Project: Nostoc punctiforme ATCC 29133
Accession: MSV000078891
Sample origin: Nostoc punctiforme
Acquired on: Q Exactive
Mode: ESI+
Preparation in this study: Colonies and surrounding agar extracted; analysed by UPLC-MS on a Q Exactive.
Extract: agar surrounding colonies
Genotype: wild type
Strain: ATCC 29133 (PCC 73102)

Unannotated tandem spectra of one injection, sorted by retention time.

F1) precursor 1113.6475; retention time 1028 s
# m/z	Intensity
775.5289	13
833.4102	169
834.4122	67
835.4158	14
857.4025	15
858.4183	15
859.4240	53
860.4317	17
1111.6338	234
1113.6478	1000

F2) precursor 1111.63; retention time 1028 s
# m/z	Intensity
97.0286	9
145.0491	13
159.0648	9
311.2565	53
312.2601	35
337.2726	39
338.2756	29
573.4825	23
574.4901	30
575.4966	10
773.5157	18
831.3947	9
833.4097	161
834.4127	50
857.4111	49
858.4166	20
859.4231	16
1111.6338	1000

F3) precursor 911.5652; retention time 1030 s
# m/z	Intensity
107.9668	8
311.2567	24
657.3426	232
658.3450	78
659.3564	7
749.5156	19
909.5433	33
911.5657	1000

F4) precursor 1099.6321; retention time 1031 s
# m/z	Intensity
819.3945	135
820.3975	66
821.4058	14
843.3986	12
845.4054	40
846.4138	15
937.5786	10
1097.6187	229
1099.6332	1000

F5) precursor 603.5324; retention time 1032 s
# m/z	Intensity
67.0547	353
69.0704	508
71.0860	182
81.0702	658
83.0858	715
95.0857	1000
97.1013	597
107.9670	229
109.1012	678
111.1167	331
121.1010	485
123.1165	250
135.1163	394
149.1322	228
247.2404	208
265.2516	541
601.4634	510
603.5327	896

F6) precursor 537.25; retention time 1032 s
# m/z	Intensity
86.0966	20
89.0599	17
104.1070	277
105.1106	18
107.9668	35
167.0548	20
184.0726	447
185.0768	30
299.0606	45
300.0603	15
415.0359	16
451.2457	33
518.3613	30
519.3573	17
535.3204	39
537.2498	1000

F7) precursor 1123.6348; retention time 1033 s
# m/z	Intensity
107.9667	9
136.9062	7
187.9342	6
198.9730	9
277.9204	10
311.2565	13
312.9772	7
337.2722	9
362.8985	30
546.4769	6
657.7972	6
747.7242	8
843.3926	81
844.3990	32
845.4091	126
846.4155	39
1121.6227	38
1123.6338	1000

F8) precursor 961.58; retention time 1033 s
# m/z	Intensity
92.0394	28
198.9733	26
272.1533	12
277.7644	13
348.7859	14
369.7917	17
592.6164	12
681.3427	118
682.3517	49
683.3571	116
702.6365	68
761.0414	16
791.4775	17
793.4958	115
794.4993	22
800.5331	16
807.5114	18
961.5819	1000

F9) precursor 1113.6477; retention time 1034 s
# m/z	Intensity
311.2571	10
775.5344	14
833.4095	149
834.4138	69
835.4136	14
857.4110	13
858.4179	10
859.4258	45
860.4295	22
1111.6343	241
1113.6479	1000

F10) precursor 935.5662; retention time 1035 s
# m/z	Intensity
92.0464	18
311.2568	35
655.3249	38
657.3424	116
658.3510	27
681.3398	60
682.3390	28
933.5688	531
935.5672	1000

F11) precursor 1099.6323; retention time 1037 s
# m/z	Intensity
92.0464	12
819.3947	123
820.3972	51
821.4074	16
843.3898	19
844.3988	9
845.4072	35
846.4175	14
937.5773	12
1097.6172	201
1099.6328	1000

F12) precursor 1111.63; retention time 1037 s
# m/z	Intensity
97.0287	11
127.0388	10
145.0491	13
311.2566	65
312.2598	37
337.2721	36
338.2749	29
573.4863	23
574.4901	33
575.4921	12
773.5115	18
831.3976	11
833.4098	169
834.4146	49
857.4092	52
858.4177	17
859.4252	17
1111.6339	1000

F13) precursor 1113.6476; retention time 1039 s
# m/z	Intensity
523.1646	9
775.5328	10
833.4099	154
834.4117	72
835.4213	13
857.4082	11
859.4241	47
860.4238	20
1111.6348	245
1113.6481	1000

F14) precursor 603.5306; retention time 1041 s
# m/z	Intensity
67.0547	455
69.0703	468
71.0860	184
81.0701	650
83.0858	644
95.0857	993
97.1014	591
107.9665	227
109.1010	596
111.1167	287
121.1010	480
123.1166	253
135.1163	323
149.1317	197
247.2419	193
265.2513	543
601.4590	320
603.5302	1000

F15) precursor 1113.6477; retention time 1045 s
# m/z	Intensity
92.0389	8
775.5305	12
833.4098	157
834.4156	59
835.4230	9
857.4100	16
858.4137	10
859.4246	50
860.4257	17
1111.6348	240
1113.6482	1000

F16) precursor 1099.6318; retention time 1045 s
# m/z	Intensity
775.5311	12
819.3943	134
820.3991	61
821.4058	14
843.3922	15
844.3989	14
845.4052	32
846.4194	11
937.5770	12
1097.6165	211
1099.6331	1000

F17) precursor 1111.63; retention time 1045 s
# m/z	Intensity
97.0286	12
127.0386	12
145.0490	20
311.2565	78
312.2600	45
337.2719	55
338.2757	30
523.1633	12
573.4876	29
574.4877	50
575.4899	18
773.5126	13
833.4099	178
834.4129	47
857.4105	45
858.4091	24
859.4240	19
1111.6337	1000

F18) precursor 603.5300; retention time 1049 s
# m/z	Intensity
67.0548	308
69.0703	580
71.0861	178
81.0702	742
83.0858	653
95.0857	1000
97.1014	676
107.9666	257
109.1012	762
111.1169	246
121.1011	401
123.1168	230
135.1166	400
149.1322	221
247.2404	179
265.2516	562
601.4620	200
603.5291	984

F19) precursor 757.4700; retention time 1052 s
# m/z	Intensity
195.0022	426
196.0058	14
563.5009	46
564.5037	22
585.4825	13
757.4676	1000

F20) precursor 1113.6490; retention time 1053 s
# m/z	Intensity
775.5280	12
833.4101	136
834.4131	68
835.4152	11
857.4075	17
858.4192	13
859.4246	47
860.4254	17
1111.6344	214
1113.6484	1000

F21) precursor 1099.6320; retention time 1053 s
# m/z	Intensity
819.3951	130
820.3995	55
821.4081	29
843.3955	15
844.4014	12
845.4131	34
846.4171	14
937.5901	17
938.5828	10
1097.6182	222
1099.6333	1000

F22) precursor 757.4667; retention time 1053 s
# m/z	Intensity
195.0022	294
563.4998	23
757.4678	1000

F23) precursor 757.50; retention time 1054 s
# m/z	Intensity
195.0021	1000
563.5014	106
564.5070	50

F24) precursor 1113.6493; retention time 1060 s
# m/z	Intensity
523.1630	10
775.5310	12
776.5351	10
833.4098	142
834.4141	62
835.4167	10
857.4111	12
858.4156	11
859.4262	40
860.4343	16
1111.6349	196
1113.6484	1000

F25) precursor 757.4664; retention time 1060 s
# m/z	Intensity
195.0022	1000
196.0062	34
563.5006	95
564.5038	49
757.4692	785

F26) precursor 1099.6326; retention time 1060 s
# m/z	Intensity
509.1467	8
775.5300	10
819.3943	135
820.3967	55
821.4069	27
843.3965	17
844.4028	11
845.4112	38
846.4131	16
935.5624	7
937.5828	17
938.5823	7
1097.6177	185
1099.6331	1000

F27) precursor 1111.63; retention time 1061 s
# m/z	Intensity
97.0285	20
145.0490	24
163.0591	17
177.0751	17
311.2565	112
312.2605	60
313.2612	14
337.2718	65
338.2753	43
573.4860	38
574.4883	68
575.4904	21
833.4099	172
834.4138	37
857.4106	45
858.4127	23
859.4254	22
1111.6337	1000

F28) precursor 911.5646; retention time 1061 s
# m/z	Intensity
311.2566	17
495.2899	11
657.3422	240
658.3466	75
749.5197	20
909.5418	29
911.5654	1000

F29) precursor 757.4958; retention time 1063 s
# m/z	Intensity
195.0022	1000
563.5013	115
564.5052	41
585.4855	30

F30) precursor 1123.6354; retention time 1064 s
# m/z	Intensity
107.9669	6
163.0591	6
311.2566	36
337.2737	16
362.8996	18
377.0592	6
573.4849	16
799.5300	16
843.3915	72
844.3971	29
845.4106	98
846.4092	44
953.5967	6
954.5867	8
961.5831	17
962.5864	9
1121.6182	20
1123.6339	1000

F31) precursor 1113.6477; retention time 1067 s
# m/z	Intensity
92.0472	5
523.1633	9
775.5309	13
833.4110	151
834.4116	69
835.4167	14
857.4088	15
859.4243	43
860.4220	17
1111.6337	181
1113.6482	1000

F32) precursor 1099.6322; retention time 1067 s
# m/z	Intensity
92.0390	13
509.1482	10
775.5284	13
819.3935	129
820.3972	53
821.4055	21
822.4084	5
843.3984	19
844.3986	10
845.4073	29
846.4147	10
937.5799	15
1097.6169	180
1099.6328	1000

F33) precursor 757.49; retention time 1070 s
# m/z	Intensity
195.0021	1000
563.5007	115
564.5036	48
585.4835	33

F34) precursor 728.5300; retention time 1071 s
# m/z	Intensity
81.0702	44
83.0859	43
95.0858	45
109.1010	43
123.1167	38
179.1785	34
197.1889	42
242.2112	54
259.1681	37
292.2986	111
310.3085	121
311.2561	157
516.4755	102
517.4792	34
534.4856	1000
535.4893	411
547.4684	35
552.4964	49

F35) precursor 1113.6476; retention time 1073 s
# m/z	Intensity
775.5306	14
833.4103	158
834.4124	64
835.4193	11
857.4100	9
858.4163	6
859.4247	41
860.4321	18
1111.6342	186
1113.6483	1000

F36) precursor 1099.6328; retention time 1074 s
# m/z	Intensity
509.1482	8
775.5288	8
819.3947	112
820.3973	52
821.4062	27
822.4100	8
843.3922	18
844.3961	11
845.4095	40
846.4161	13
937.5781	15
938.5903	7
959.5659	10
1097.6188	174
1099.6332	1000

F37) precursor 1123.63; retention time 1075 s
# m/z	Intensity
92.0394	10
107.9668	7
277.9208	19
311.2571	35
335.2558	12
337.2724	23
338.2770	13
362.8985	15
573.4853	16
843.3947	78
844.3945	34
845.4080	128
846.4145	48
953.5764	15
961.5902	16
1039.5314	7
1121.6152	15
1123.6337	1000

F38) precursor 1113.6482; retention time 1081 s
# m/z	Intensity
523.1616	8
775.5301	12
833.4104	141
834.4138	62
835.4152	13
857.4099	14
858.4124	9
859.4222	49
860.4301	20
1111.6342	165
1113.6486	1000

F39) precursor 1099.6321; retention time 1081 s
# m/z	Intensity
775.5305	12
819.3946	106
820.3973	48
821.4056	32
822.4097	9
843.3999	18
844.4061	8
845.4085	36
846.4171	13
937.5838	17
938.5849	9
959.5674	14
1097.6177	165
1099.6331	1000

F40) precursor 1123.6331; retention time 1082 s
# m/z	Intensity
92.0460	8
107.9670	18
277.9223	8
311.2578	34
335.2578	8
337.2718	28
362.8987	15
573.4868	17
799.5253	15
843.3948	85
844.4009	37
845.4090	99
846.4103	48
953.5851	8
961.5797	8
962.5869	18
1121.6216	20
1123.6348	1000

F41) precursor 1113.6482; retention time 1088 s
# m/z	Intensity
311.2572	8
775.5337	13
833.4093	142
834.4108	72
835.4162	10
857.4104	13
859.4253	43
860.4276	21
1111.6328	164
1113.6486	1000

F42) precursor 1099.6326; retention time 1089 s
# m/z	Intensity
509.1475	7
775.5264	9
819.3939	109
820.3998	44
821.4099	36
822.4117	9
843.3970	20
844.4025	11
845.4112	37
846.4106	13
937.5766	14
938.5861	9
959.5648	13
960.5673	7
1097.6176	141
1099.6334	1000

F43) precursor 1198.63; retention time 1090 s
# m/z	Intensity
833.4112	77
834.4128	34
1111.6362	180
1112.6396	213
1113.6482	1000
1114.6527	625
1115.6504	73

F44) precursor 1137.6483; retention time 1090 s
# m/z	Intensity
92.0461	11
311.2578	32
335.2587	13
337.2733	19
563.2271	30
573.4890	15
619.2831	23
675.3487	12
731.4155	24
799.5305	18
857.4108	89
858.4174	33
859.4260	119
860.4319	55
911.5651	42
912.5720	25
1135.6411	24
1137.6495	1000

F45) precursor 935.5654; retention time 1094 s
# m/z	Intensity
92.0464	24
311.2571	32
312.2616	25
337.2737	20
338.2759	22
347.0942	6
573.4755	7
574.4880	25
655.3281	130
656.3341	33
657.3414	64
681.3478	19
683.3569	67
684.3658	23
773.5167	23
774.5249	9
933.5338	27
935.5661	1000

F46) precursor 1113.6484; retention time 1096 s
# m/z	Intensity
775.5342	13
833.4092	149
834.4149	62
835.4192	11
857.4134	8
858.4138	7
859.4237	49
860.4272	21
1111.6355	159
1113.6484	1000

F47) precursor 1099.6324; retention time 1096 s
# m/z	Intensity
775.5288	9
819.3937	96
820.3999	41
821.4080	33
822.4155	13
843.3925	20
844.4064	8
845.4099	32
846.4144	11
937.5833	21
938.5848	5
959.5652	10
1097.6189	143
1099.6331	1000

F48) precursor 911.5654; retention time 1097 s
# m/z	Intensity
69.0454	7
107.9671	7
311.2564	7
631.3263	12
657.3431	215
658.3463	80
749.5208	22
750.5259	7
909.5428	14
911.5656	1000

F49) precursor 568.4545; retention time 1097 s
# m/z	Intensity
107.9667	70
123.1166	256
311.2922	90
328.3205	41
368.3505	1000
369.3540	248
394.3670	38
568.4561	327

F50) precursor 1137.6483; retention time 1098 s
# m/z	Intensity
107.9666	11
259.1684	11
311.2561	26
337.2701	25
563.2261	34
573.4876	16
619.2895	16
675.3508	19
731.4122	17
799.5330	14
857.4077	83
858.4128	31
859.4243	108
860.4249	47
911.5652	36
912.5685	24
1135.6458	20
1137.6498	1000

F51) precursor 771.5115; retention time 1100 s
# m/z	Intensity
195.0022	1000
196.0057	38
577.5166	110
578.5192	49
599.4979	39

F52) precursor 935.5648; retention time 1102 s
# m/z	Intensity
92.0387	8
311.2576	26
312.2608	16
337.2729	11
338.2768	18
574.4905	15
655.3276	140
656.3284	38
657.3435	66
658.3479	14
681.3430	27
683.3610	63
684.3636	20
773.5139	29
774.5090	13
933.5213	13
935.5656	1000

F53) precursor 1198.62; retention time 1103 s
# m/z	Intensity
833.4070	71
834.4081	40
1111.6349	171
1112.6388	200
1113.6487	1000
1114.6530	626
1115.6454	61

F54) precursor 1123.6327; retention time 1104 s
# m/z	Intensity
107.9668	14
163.0595	10
168.0757	8
277.9216	33
311.2579	48
337.2721	29
338.2765	12
362.8980	44
573.4858	23
843.3946	93
844.3943	47
845.4066	173
846.4164	62
955.5778	9
961.5771	26
962.5795	8
1039.5155	9
1123.6344	1000

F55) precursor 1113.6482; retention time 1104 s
# m/z	Intensity
775.5231	14
833.4099	142
834.4140	67
835.4104	10
857.4117	9
858.4155	10
859.4240	50
860.4285	18
1111.6343	154
1113.6483	1000

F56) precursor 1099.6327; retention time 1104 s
# m/z	Intensity
775.5306	8
819.3954	90
820.3934	41
821.4100	38
822.4173	9
843.3954	23
845.4065	34
846.4092	10
937.5740	19
938.5914	9
1097.6174	136
1099.6334	1000

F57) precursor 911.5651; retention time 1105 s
# m/z	Intensity
69.0452	20
107.9671	7
311.2557	6
495.2901	7
631.3315	8
657.3433	202
658.3464	51
749.5091	25
909.5292	23
911.5657	1000

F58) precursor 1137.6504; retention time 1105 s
# m/z	Intensity
259.1684	13
311.2578	18
337.2724	20
563.2251	38
573.4877	19
619.2933	28
675.3531	20
731.4093	28
799.5338	13
843.5371	7
857.4120	87
858.4131	26
859.4241	133
860.4280	47
911.5610	31
912.5681	17
1135.6564	14
1137.6498	1000

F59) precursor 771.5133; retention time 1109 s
# m/z	Intensity
195.0022	1000
196.0056	30
577.5165	102
578.5192	48

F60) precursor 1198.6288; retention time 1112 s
# m/z	Intensity
833.4105	67
834.4146	32
935.5612	46
1111.6349	153
1112.6405	170
1113.6493	1000
1114.6528	653
1115.6560	66

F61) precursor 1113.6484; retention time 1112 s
# m/z	Intensity
92.0463	11
495.2910	7
775.5262	9
833.4099	140
834.4134	62
835.4171	9
857.4083	11
859.4232	50
860.4277	20
1111.6343	154
1113.6488	1000

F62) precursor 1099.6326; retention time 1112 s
# m/z	Intensity
509.1460	8
775.5334	10
819.3961	94
820.3979	41
821.4081	42
822.4164	18
843.3972	19
844.4006	10
845.4114	28
846.4162	15
935.5683	12
937.5841	12
938.5903	10
1097.6187	134
1099.6335	1000

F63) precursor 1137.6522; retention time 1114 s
# m/z	Intensity
219.1743	13
259.1693	15
311.2566	19
337.2726	12
563.2238	64
619.2875	34
675.3487	32
731.4118	38
799.5280	20
857.4106	74
858.4130	30
859.4260	114
860.4294	49
911.5660	30
912.5720	13
935.5527	12
1135.6293	22
1137.6497	1000

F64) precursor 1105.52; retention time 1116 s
# m/z	Intensity
97.0285	39
127.0386	36
145.0489	51
159.0643	37
163.0594	36
261.2200	71
311.2566	349
335.2566	221
571.4699	139
589.4787	41
655.3289	37
657.3439	36
935.5662	1000
936.5693	618
937.5746	133

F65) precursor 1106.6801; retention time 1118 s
# m/z	Intensity
85.0287	80
97.0284	90
127.0389	79
145.0492	110
159.0649	91
163.0597	100
177.0749	85
261.2205	152
311.2566	765
312.2601	94
335.2566	357
337.2722	198
571.4703	178
573.4855	219
935.5662	1000
936.5706	680
937.5745	358
938.5837	72

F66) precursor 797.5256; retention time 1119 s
# m/z	Intensity
73.0287	70
195.0021	1000
196.0054	30
519.2903	128
520.2944	33
603.5321	79
604.5371	46
625.5111	42

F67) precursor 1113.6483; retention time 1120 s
# m/z	Intensity
775.5245	13
776.5323	8
833.4097	133
834.4149	59
835.4169	12
857.4103	10
859.4236	44
860.4301	15
1111.6340	146
1113.6488	1000

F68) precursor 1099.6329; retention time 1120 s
# m/z	Intensity
92.0464	12
775.5307	13
819.3956	92
820.3970	40
821.4112	46
822.4160	13
843.3960	23
844.3987	13
845.4052	31
846.4127	12
935.5667	10
937.5827	12
938.5842	5
1097.6193	149
1099.6335	1000

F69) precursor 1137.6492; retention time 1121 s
# m/z	Intensity
259.1687	16
311.2572	19
337.2729	16
563.2245	83
619.2854	41
675.3467	39
731.4095	48
787.4717	19
799.5258	16
843.5354	16
857.4080	85
858.4111	23
859.4252	127
860.4272	43
911.5638	19
935.5643	19
1135.6439	16
1137.6487	1000

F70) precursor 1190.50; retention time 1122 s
# m/z	Intensity
655.3271	33
657.3427	49
935.5660	1000
936.5692	633
937.5743	146

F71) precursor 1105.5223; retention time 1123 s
# m/z	Intensity
145.0490	31
261.2201	49
311.2566	216
335.2567	148
571.4698	79
655.3277	32
657.3433	41
935.5662	1000
936.5693	619
937.5731	102

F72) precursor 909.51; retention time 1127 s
# m/z	Intensity
107.9664	28
124.0864	36
145.0491	16
285.2413	42
286.2440	29
311.2570	288
312.2600	202
313.2625	39
337.2711	16
338.2742	33
547.4728	48
548.4749	161
549.4752	54
655.2925	61
657.3429	261
658.3451	42
747.4573	33
909.5134	1000

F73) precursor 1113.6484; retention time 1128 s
# m/z	Intensity
775.5285	12
833.4092	134
834.4135	66
835.4166	13
857.4134	9
858.4153	5
859.4255	53
860.4315	22
1111.6340	134
1113.6484	1000

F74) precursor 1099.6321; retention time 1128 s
# m/z	Intensity
92.0388	10
819.3942	100
820.3953	36
821.4093	46
822.4061	20
843.3958	25
844.4017	13
845.4067	35
846.4124	16
935.5676	12
937.5803	15
938.5847	9
1097.6188	219
1099.6332	1000
